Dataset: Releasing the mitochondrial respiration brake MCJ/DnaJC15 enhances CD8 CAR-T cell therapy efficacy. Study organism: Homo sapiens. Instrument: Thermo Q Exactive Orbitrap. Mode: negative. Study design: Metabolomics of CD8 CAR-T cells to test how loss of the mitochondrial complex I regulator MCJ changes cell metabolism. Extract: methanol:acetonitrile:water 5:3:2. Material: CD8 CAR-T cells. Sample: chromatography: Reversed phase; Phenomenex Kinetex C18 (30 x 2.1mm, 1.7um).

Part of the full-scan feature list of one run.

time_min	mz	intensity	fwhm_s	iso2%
0.02	89.023	7.8e5	9	-
0.11	101.023	6.2e4	4	-
0.12	103.039	8.8e4	3	-
0.17	78.958	6.1e4	3	-
0.17	132.922	2.0e4	7	-
0.17	162.933	5.2e3	4	-
0.20	196.894	1.4e6	2	-
0.20	213.908	3.7e4	1	-
0.21	96.968	3.2e7	2	-
0.21	194.945	9.7e6	1	-
0.21	176.935	8.3e6	1	-
0.21	134.893	2.0e6	2	-
0.21	216.928	1.9e6	1	-
0.21	198.917	9.3e5	1	-
0.21	136.890	7.2e5	2	-
0.21	98.972	2.6e5	2	-
0.21	135.893	2.3e5	2	-
0.21	98.954	1.7e5	1	-
0.21	191.019	1.6e5	1	-
0.21	146.045	9.1e4	2	-
0.21	80.962	7.2e4	2	-
0.21	111.007	3.0e4	1	-
0.21	78.958	8.0e6	1	-
0.21	94.924	2.4e6	3	-
0.21	154.927	2.2e6	3	-
0.21	132.945	8.7e5	2	-
0.21	156.924	7.5e5	3	-
0.21	336.887	7.0e5	1	-
0.21	274.887	6.7e5	1	-
0.21	141.016	3.9e5	2	-
0.21	134.942	3.3e5	2	-
0.21	136.916	2.8e5	3	-
0.21	256.876	2.6e5	1	-
0.21	276.884	2.3e5	1	-
0.21	99.924	2.0e5	2	-
0.21	133.013	1.1e5	1	-
0.21	138.913	9.1e4	3	-
0.21	238.910	6.6e4	2	-
0.21	132.029	6.1e4	1	-
0.22	212.886	4.2e5	2	-
